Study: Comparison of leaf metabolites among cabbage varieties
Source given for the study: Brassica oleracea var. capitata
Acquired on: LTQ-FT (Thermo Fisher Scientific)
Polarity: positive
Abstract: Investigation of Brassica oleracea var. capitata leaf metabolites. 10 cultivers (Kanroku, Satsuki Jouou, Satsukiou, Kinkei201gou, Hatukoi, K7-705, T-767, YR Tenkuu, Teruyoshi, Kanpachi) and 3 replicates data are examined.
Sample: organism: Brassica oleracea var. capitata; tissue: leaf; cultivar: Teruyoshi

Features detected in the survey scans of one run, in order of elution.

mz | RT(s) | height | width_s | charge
223.529 | 2087 | 1.2e4 | 20 | -
611.263 | 2087 | 8.4e3 | 47 | -
228.196 | 2091 | 2.1e4 | 12 | -
1125.609 | 2091 | 6.8e3 | 16 | -
315.093 | 2093 | 2.0e4 | 34 | -
541.614 | 2093 | 1.3e4 | 14 | -
308.000 | 2095 | 2.1e4 | 24 | -
811.903 | 2095 | 1.4e4 | 41 | -
726.345 | 2095 | 1.0e4 | 47 | -
239.212 | 2095 | 8.6e3 | 10 | -
1147.758 | 2095 | 7.2e3 | 22 | -
377.049 | 2095 | 6.7e3 | 20 | -
382.029 | 2097 | 2.4e4 | 30 | -
812.419 | 2097 | 1.2e4 | 126 | -
1141.656 | 2097 | 1.1e4 | 20 | -
377.024 | 2097 | 5.7e3 | 16 | -
228.196 | 2099 | 2.2e4 | 14 | -
378.018 | 2099 | 6.7e3 | 112 | -
249.206 | 2101 | 1.7e4 | 14 | -
379.046 | 2101 | 4.6e3 | 16 | -
811.376 | 2105 | 2.3e4 | 717 | -
376.021 | 2105 | 8.2e3 | 33 | -
1123.752 | 2105 | 6.6e3 | 24 | -
1102.620 | 2108 | 1.2e4 | 47 | -
545.944 | 2108 | 1.0e4 | 12 | -
198.185 | 2108 | 9.8e3 | 24 | -
224.185 | 2110 | 1.3e4 | 55 | -
382.029 | 2112 | 2.8e4 | 22 | -
1133.741 | 2112 | 1.4e4 | 96 | -
379.029 | 2112 | 1.4e4 | 172 | -
540.621 | 2112 | 9.2e3 | 30 | -
843.454 | 2112 | 8.6e3 | 32 | -
1101.766 | 2112 | 7.8e3 | 14 | -
541.281 | 2118 | 3.7e4 | 81 | -
811.877 | 2118 | 8.4e3 | 106 | -
625.275 | 2120 | 2.3e4 | 97 | -
540.604 | 2120 | 1.3e4 | 20 | -
142.097 | 2120 | 7.4e3 | 20 | -
551.853 | 2122 | 2.2e4 | 120 | -
610.296 | 2122 | 1.8e4 | 32 | -
1101.736 | 2122 | 9.1e3 | 35 | -
728.365 | 2122 | 8.7e3 | 20 | -
308.000 | 2124 | 2.5e4 | 26 | -
810.955 | 2124 | 1.1e4 | 199 | -
389.111 | 2124 | 8.9e3 | 41 | -
1119.767 | 2124 | 7.6e3 | 16 | -
381.035 | 2126 | 3.5e4 | 14 | -
609.235 | 2126 | 9.7e3 | 57 | -
382.029 | 2128 | 2.4e4 | 12 | -
198.185 | 2128 | 1.3e4 | 14 | -
1141.656 | 2128 | 1.2e4 | 18 | -
381.041 | 2128 | 4.1e3 | 22 | -
380.022 | 2130 | 2.3e4 | 73 | -
545.943 | 2130 | 1.2e4 | 21 | -
315.093 | 2132 | 1.6e4 | 8 | -
1120.652 | 2132 | 5.6e3 | 12 | -
470.356 | 2134 | 3.2e4 | 55 | -
143.117 | 2134 | 5.6e3 | 18 | -
811.940 | 2134 | 4.8e3 | 14 | -
1101.619 | 2136 | 1.7e4 | 93 | -
811.902 | 2136 | 1.7e4 | 55 | -
726.345 | 2136 | 1.0e4 | 27 | -
579.270 | 2136 | 7.7e3 | 21 | -
308.000 | 2138 | 1.7e4 | 27 | -
1104.705 | 2140 | 1.3e4 | 49 | -
1146.752 | 2140 | 1.3e4 | 51 | -
540.604 | 2140 | 1.1e4 | 20 | -
223.530 | 2140 | 7.4e3 | 23 | -
249.206 | 2142 | 2.1e4 | 57 | -
640.286 | 2142 | 9.5e3 | 12 | -
224.185 | 2142 | 9.2e3 | 12 | -
612.207 | 2144 | 1.6e4 | 62 | -
223.532 | 2144 | 1.4e4 | 43 | -
726.427 | 2144 | 4.8e3 | 10 | -
309.997 | 2146 | 2.1e4 | 31 | -
315.092 | 2146 | 2.0e4 | 22 | -
610.296 | 2146 | 1.9e4 | 20 | -
223.535 | 2146 | 8.8e3 | 29 | -
376.021 | 2146 | 6.3e3 | 75 | -
726.377 | 2148 | 9.7e3 | 49 | -
224.185 | 2150 | 9.9e3 | 12 | -
540.956 | 2150 | 7.7e3 | 24 | -
612.289 | 2152 | 1.4e4 | 90 | -
309.997 | 2154 | 1.6e4 | 22 | -
626.278 | 2154 | 9.6e3 | 20 | -
1101.763 | 2154 | 8.8e3 | 20 | -
843.453 | 2156 | 1.1e4 | 22 | -
608.268 | 2156 | 7.6e3 | 20 | -
540.622 | 2156 | 7.1e3 | 22 | -
811.401 | 2158 | 2.7e4 | 108 | -
224.185 | 2158 | 1.1e4 | 10 | -
1101.736 | 2158 | 9.6e3 | 14 | -
199.029 | 2158 | 5.6e3 | 14 | -
377.047 | 2160 | 8.0e3 | 43 | -
235.185 | 2160 | 6.4e3 | 22 | -
198.185 | 2164 | 8.6e3 | 35 | -
1141.656 | 2166 | 1.1e4 | 39 | -
540.604 | 2166 | 1.1e4 | 12 | -
224.185 | 2168 | 1.3e4 | 30 | -
307.997 | 2168 | 6.4e3 | 18 | -
381.035 | 2170 | 3.4e4 | 22 | -
249.206 | 2170 | 2.6e4 | 30 | -
382.029 | 2170 | 2.5e4 | 57 | -
343.266 | 2170 | 1.0e4 | 20 | -
541.615 | 2172 | 9.7e3 | 20 | -
235.173 | 2172 | 9.4e3 | 44 | -
540.956 | 2172 | 8.0e3 | 12 | -
810.454 | 2174 | 1.4e4 | 19 | -
540.593 | 2174 | 1.3e4 | 81 | -
812.419 | 2174 | 1.2e4 | 25 | -
469.339 | 2174 | 7.5e3 | 66 | -
376.009 | 2174 | 5.8e3 | 12 | -
551.351 | 2176 | 3.2e4 | 108 | -
380.036 | 2176 | 1.6e4 | 8 | -
551.329 | 2176 | 5.7e3 | 30 | -
378.017 | 2178 | 5.4e3 | 16 | -
540.939 | 2182 | 1.2e4 | 52 | -
1146.752 | 2182 | 8.3e3 | 18 | -
267.236 | 2184 | 2.4e4 | 10 | -
315.093 | 2184 | 1.9e4 | 16 | -
540.927 | 2184 | 1.2e4 | 92 | -
811.876 | 2186 | 8.6e3 | 27 | -
610.273 | 2188 | 1.9e4 | 10 | -
621.353 | 2190 | 3.5e4 | 10 | -
387.177 | 2190 | 3.0e4 | 13 | -
418.222 | 2190 | 2.9e4 | 10 | -
404.202 | 2190 | 2.8e4 | 12 | -
387.170 | 2190 | 2.4e4 | 10 | -
381.035 | 2191 | 3.5e4 | 18 | -
266.228 | 2191 | 2.5e4 | 19 | -
387.185 | 2191 | 1.2e4 | 6 | -
266.235 | 2193 | 2.0e4 | 30 | -
271.188 | 2194 | 1.7e4 | 21 | -
540.603 | 2194 | 1.1e4 | 10 | -
382.029 | 2196 | 2.2e4 | 17 | -
280.248 | 2196 | 1.7e4 | 8 | -
726.376 | 2196 | 1.5e4 | 25 | -
818.411 | 2200 | 3.0e4 | 10 | 2
309.997 | 2200 | 2.6e4 | 29 | -
253.072 | 2200 | 1.9e4 | 10 | -
861.339 | 2200 | 1.8e4 | 12 | -
254.081 | 2200 | 1.5e4 | 10 | -
1123.717 | 2201 | 2.4e4 | 34 | -
726.326 | 2201 | 1.9e4 | 32 | -
380.038 | 2203 | 2.2e4 | 30 | -
810.937 | 2203 | 2.0e4 | 20 | -
861.313 | 2203 | 1.4e4 | 10 | -
726.345 | 2205 | 1.8e4 | 14 | -
495.114 | 2207 | 2.1e4 | 24 | -
266.227 | 2208 | 9.6e3 | 15 | -
308.000 | 2213 | 2.4e4 | 20 | -
518.306 | 2217 | 2.0e4 | 10 | -
518.333 | 2217 | 9.7e3 | 10 | -
469.339 | 2217 | 8.2e3 | 36 | -
382.029 | 2220 | 2.7e4 | 40 | -
308.000 | 2220 | 2.0e4 | 15 | -
315.092 | 2220 | 1.3e4 | 11 | -
609.233 | 2220 | 1.0e4 | 14 | -
610.211 | 2220 | 1.0e4 | 42 | -
249.206 | 2222 | 2.2e4 | 18 | -
540.622 | 2223 | 1.2e4 | 38 | -
469.347 | 2223 | 6.9e3 | 14 | -
726.390 | 2225 | 7.3e3 | 11 | -
726.345 | 2229 | 1.4e4 | 15 | -
381.030 | 2229 | 6.5e3 | 20 | -
559.341 | 2229 | 5.8e3 | 11 | -
541.280 | 2231 | 3.5e4 | 9 | -
610.273 | 2231 | 2.2e4 | 15 | -
727.328 | 2231 | 8.7e3 | 49 | -
810.955 | 2231 | 7.1e3 | 31 | -
476.262 | 2233 | 1.4e4 | 9 | -
253.089 | 2233 | 1.1e4 | 20 | -
1102.619 | 2235 | 1.4e4 | 42 | -
811.902 | 2235 | 1.2e4 | 33 | -
142.097 | 2235 | 6.3e3 | 19 | -
607.396 | 2235 | 6.2e3 | 13 | -
610.305 | 2236 | 1.2e4 | 171 | -
376.021 | 2236 | 8.1e3 | 30 | -
315.093 | 2238 | 1.3e4 | 20 | -
541.614 | 2238 | 1.3e4 | 19 | -
469.347 | 2238 | 9.4e3 | 17 | -
1104.705 | 2244 | 1.1e4 | 122 | -
1123.750 | 2244 | 1.0e4 | 40 | -
341.250 | 2244 | 6.9e3 | 15 | -
381.035 | 2246 | 3.6e4 | 39 | -
315.093 | 2248 | 1.6e4 | 67 | -
545.943 | 2248 | 1.2e4 | 21 | -
235.173 | 2248 | 9.0e3 | 56 | -
540.604 | 2252 | 1.4e4 | 30 | 3
254.089 | 2253 | 1.4e4 | 15 | -
1119.649 | 2253 | 1.4e4 | 67 | -
308.000 | 2255 | 2.0e4 | 35 | -
381.035 | 2257 | 3.4e4 | 15 | -
379.044 | 2257 | 1.3e4 | 31 | -
1124.722 | 2257 | 1.2e4 | 64 | -
607.396 | 2257 | 8.9e3 | 25 | -
609.235 | 2257 | 8.8e3 | 75 | -
382.029 | 2259 | 2.6e4 | 15 | -
380.040 | 2259 | 1.5e4 | 26 | -
198.185 | 2259 | 1.1e4 | 25 | -
811.401 | 2263 | 2.6e4 | 68 | -
493.116 | 2263 | 1.1e4 | 92 | -
728.366 | 2263 | 9.8e3 | 33 | -
235.186 | 2263 | 7.2e3 | 29 | -
309.997 | 2265 | 1.7e4 | 16 | -
811.903 | 2265 | 1.2e4 | 46 | -
469.339 | 2265 | 8.7e3 | 28 | -
1146.754 | 2265 | 8.6e3 | 43 | -
810.956 | 2265 | 6.5e3 | 16 | -
1101.763 | 2267 | 7.2e3 | 63 | -
249.206 | 2269 | 2.1e4 | 8 | -
694.452 | 2269 | 7.4e3 | 21 | -
551.853 | 2273 | 2.6e4 | 166 | -
540.604 | 2273 | 1.3e4 | 16 | -
224.185 | 2273 | 1.1e4 | 72 | -
1119.768 | 2273 | 7.2e3 | 24 | -
1140.578 | 2273 | 6.7e3 | 30 | -
1118.646 | 2277 | 1.9e4 | 192 | -
541.615 | 2277 | 1.2e4 | 44 | -
470.357 | 2281 | 3.6e4 | 222 | -
610.273 | 2281 | 2.2e4 | 39 | -
343.266 | 2283 | 1.5e4 | 38 | -
610.210 | 2283 | 8.1e3 | 54 | -
812.419 | 2287 | 1.3e4 | 42 | -
810.953 | 2287 | 8.9e3 | 14 | -
810.344 | 2289 | 9.4e3 | 20 | -
143.117 | 2289 | 8.2e3 | 24 | -
540.622 | 2291 | 1.0e4 | 14 | -
726.376 | 2291 | 1.0e4 | 24 | -
811.877 | 2291 | 8.0e3 | 51 | -
235.161 | 2291 | 5.6e3 | 18 | -
267.236 | 2293 | 5.2e3 | 12 | -
249.206 | 2295 | 1.8e4 | 24 | -
309.997 | 2295 | 1.7e4 | 26 | -
545.943 | 2295 | 1.0e4 | 46 | -
694.452 | 2295 | 8.7e3 | 8 | -
727.328 | 2295 | 8.1e3 | 54 | -
389.111 | 2297 | 1.3e4 | 24 | -
254.089 | 2297 | 1.0e4 | 32 | -
378.048 | 2297 | 5.9e3 | 24 | -
726.345 | 2299 | 1.6e4 | 34 | -
495.114 | 2299 | 1.5e4 | 56 | -
266.228 | 2299 | 7.2e3 | 38 | -
579.270 | 2303 | 9.3e3 | 22 | -
609.192 | 2305 | 5.7e3 | 20 | -
612.289 | 2307 | 1.2e4 | 48 | -
696.468 | 2307 | 8.6e3 | 22 | -
381.035 | 2309 | 3.6e4 | 28 | -
469.339 | 2309 | 9.1e3 | 36 | -
249.206 | 2311 | 1.6e4 | 12 | -
728.366 | 2315 | 1.2e4 | 26 | -
810.954 | 2315 | 8.2e3 | 32 | -
266.233 | 2317 | 2.3e4 | 10 | -
308.000 | 2317 | 1.9e4 | 6 | -
1120.647 | 2317 | 6.8e3 | 36 | -
1118.795 | 2319 | 7.7e3 | 18 | -
540.604 | 2321 | 1.3e4 | 30 | -
1123.750 | 2321 | 1.0e4 | 92 | -
315.093 | 2323 | 1.6e4 | 18 | -
480.156 | 2323 | 1.1e4 | 24 | -
308.000 | 2325 | 2.2e4 | 16 | -
1102.622 | 2325 | 1.2e4 | 72 | -
811.441 | 2325 | 6.8e3 | 14 | -
470.365 | 2325 | 6.7e3 | 16 | -
1119.765 | 2325 | 6.6e3 | 12 | -
540.938 | 2329 | 1.6e4 | 12 | -
345.282 | 2329 | 1.1e4 | 24 | -
378.017 | 2329 | 8.3e3 | 89 | -
380.022 | 2331 | 2.4e4 | 303 | -
640.286 | 2331 | 7.5e3 | 22 | -
811.879 | 2331 | 6.1e3 | 8 | -
359.261 | 2333 | 8.3e3 | 42 | -
308.000 | 2335 | 2.2e4 | 14 | -
338.341 | 2335 | 1.7e4 | 36 | -
540.622 | 2335 | 7.7e3 | 18 | -
324.207 | 2335 | 6.7e3 | 10 | -
1139.569 | 2337 | 8.6e3 | 14 | -
579.270 | 2341 | 7.7e3 | 14 | -
237.187 | 2341 | 7.3e3 | 12 | -
236.179 | 2343 | 1.4e4 | 36 | -
341.250 | 2343 | 1.3e4 | 26 | -
812.407 | 2345 | 6.9e3 | 16 | -
1118.793 | 2345 | 6.6e3 | 10 | -
810.844 | 2347 | 6.5e3 | 18 | -
327.271 | 2349 | 1.6e4 | 94 | -
223.532 | 2349 | 1.2e4 | 50 | -
381.026 | 2351 | 6.6e3 | 34 | -
1124.722 | 2353 | 9.8e3 | 20 | -
249.206 | 2355 | 1.9e4 | 18 | -
315.093 | 2355 | 1.8e4 | 30 | -
610.211 | 2355 | 9.3e3 | 85 | -
253.086 | 2357 | 3.1e4 | 26 | -
382.029 | 2357 | 2.8e4 | 47 | -
540.938 | 2357 | 1.2e4 | 25 | -
727.348 | 2357 | 7.1e3 | 16 | -
308.000 | 2359 | 2.0e4 | 16 | -
249.206 | 2359 | 1.6e4 | 8 | -
376.021 | 2359 | 8.1e3 | 37 | -
726.388 | 2360 | 6.1e3 | 12 | -
1119.649 | 2362 | 1.6e4 | 32 | 1
309.997 | 2364 | 1.8e4 | 43 | -
726.345 | 2364 | 1.4e4 | 29 | -
338.341 | 2364 | 1.3e4 | 12 | -
1101.617 | 2366 | 1.7e4 | 72 | -
379.044 | 2366 | 9.6e3 | 21 | -
640.286 | 2366 | 8.5e3 | 17 | -
541.259 | 2366 | 7.3e3 | 16 | -
579.270 | 2366 | 6.3e3 | 10 | -
1218.770 | 2368 | 7.9e3 | 10 | -
1139.568 | 2368 | 5.9e3 | 22 | -
478.278 | 2370 | 1.2e4 | 10 | -
377.047 | 2370 | 7.8e3 | 39 | -
811.877 | 2370 | 6.5e3 | 33 | -
540.621 | 2370 | 6.3e3 | 21 | -
726.376 | 2372 | 1.6e4 | 91 | -
1119.766 | 2372 | 6.8e3 | 33 | -
235.186 | 2372 | 5.7e3 | 31 | -
610.273 | 2374 | 2.1e4 | 49 | -
380.037 | 2374 | 1.9e4 | 18 | -
391.284 | 2374 | 8.0e3 | 21 | -
378.048 | 2374 | 7.9e3 | 27 | -
818.369 | 2374 | 7.7e3 | 17 | -
307.994 | 2374 | 6.5e3 | 18 | -
266.232 | 2376 | 3.6e4 | 40 | -
253.086 | 2378 | 2.7e4 | 22 | -
608.267 | 2378 | 9.6e3 | 31 | -
223.533 | 2378 | 8.6e3 | 16 | -
249.206 | 2380 | 1.8e4 | 8 | -
541.615 | 2380 | 1.1e4 | 14 | -
338.341 | 2382 | 2.8e4 | 29 | -
309.997 | 2382 | 1.9e4 | 24 | -
811.903 | 2382 | 1.9e4 | 12 | -
607.264 | 2384 | 2.8e4 | 34 | -
324.207 | 2384 | 4.4e3 | 16 | -
382.029 | 2386 | 2.3e4 | 10 | -
223.534 | 2390 | 1.0e4 | 37 | -
1495.776 | 2391 | 1.7e4 | 66 | -
143.118 | 2391 | 7.2e3 | 9 | -
626.279 | 2391 | 6.3e3 | 19 | -
253.086 | 2393 | 2.5e4 | 28 | -
308.000 | 2393 | 2.2e4 | 36 | -
315.093 | 2393 | 1.5e4 | 23 | -
235.173 | 2393 | 9.3e3 | 36 | -
540.631 | 2393 | 6.7e3 | 21 | -
449.266 | 2395 | 1.4e4 | 11 | -
520.355 | 2395 | 1.1e4 | 9 | -
726.391 | 2397 | 8.9e3 | 28 | -
810.955 | 2397 | 7.5e3 | 63 | -
249.206 | 2399 | 1.9e4 | 26 | -
540.593 | 2399 | 1.5e4 | 24 | -
1124.754 | 2401 | 7.2e3 | 26 | -
541.281 | 2402 | 3.4e4 | 34 | -
382.029 | 2402 | 3.0e4 | 51 | -
1118.762 | 2402 | 1.5e4 | 59 | -
379.044 | 2402 | 1.2e4 | 20 | -
727.328 | 2402 | 9.0e3 | 24 | -
376.287 | 2402 | 8.6e3 | 60 | -
309.997 | 2404 | 1.9e4 | 31 | -
1219.777 | 2404 | 7.5e3 | 9 | -
818.914 | 2408 | 1.6e4 | 42 | -
641.270 | 2408 | 1.6e4 | 28 | -
554.175 | 2408 | 1.6e4 | 61 | -
612.208 | 2408 | 1.4e4 | 32 | -
811.902 | 2408 | 1.2e4 | 15 | -
266.232 | 2410 | 3.4e4 | 8 | -
495.114 | 2410 | 1.5e4 | 70 | -
249.206 | 2412 | 1.6e4 | 25 | -
540.602 | 2414 | 1.0e4 | 11 | -
383.367 | 2416 | 1.9e4 | 13 | -
253.086 | 2418 | 2.1e4 | 9 | -
341.250 | 2418 | 1.3e4 | 38 | -
540.622 | 2418 | 6.9e3 | 18 | -
728.366 | 2419 | 1.6e4 | 47 | -
726.345 | 2419 | 1.5e4 | 23 | -
609.358 | 2419 | 6.6e3 | 11 | -
541.280 | 2421 | 3.3e4 | 20 | -
1121.730 | 2421 | 1.8e4 | 28 | -
540.604 | 2423 | 1.4e4 | 11 | -
235.165 | 2423 | 7.2e3 | 23 | -
253.086 | 2425 | 2.3e4 | 7 | -
339.345 | 2425 | 1.6e4 | 34 | -
376.020 | 2427 | 1.3e4 | 31 | -
378.018 | 2427 | 8.6e3 | 82 | -
446.253 | 2429 | 3.1e4 | 7 | 1
779.527 | 2429 | 1.5e4 | 52 | -
532.271 | 2429 | 1.3e4 | 13 | -
810.955 | 2429 | 1.2e4 | 36 | -
609.237 | 2429 | 9.4e3 | 56 | -
460.269 | 2430 | 2.1e4 | 13 | -
599.409 | 2430 | 2.0e4 | 7 | -
416.211 | 2430 | 1.4e4 | 19 | -
792.224 | 2430 | 1.0e4 | 10 | -
1125.604 | 2430 | 7.3e3 | 16 | -
266.232 | 2432 | 3.6e4 | 25 | -
867.371 | 2432 | 3.0e4 | 10 | 1
794.236 | 2432 | 2.6e4 | 13 | -
299.149 | 2432 | 2.4e4 | 10 | -
1192.742 | 2432 | 2.0e4 | 7 | -
846.396 | 2432 | 2.0e4 | 8 | 1
1017.517 | 2432 | 2.0e4 | 10 | 1
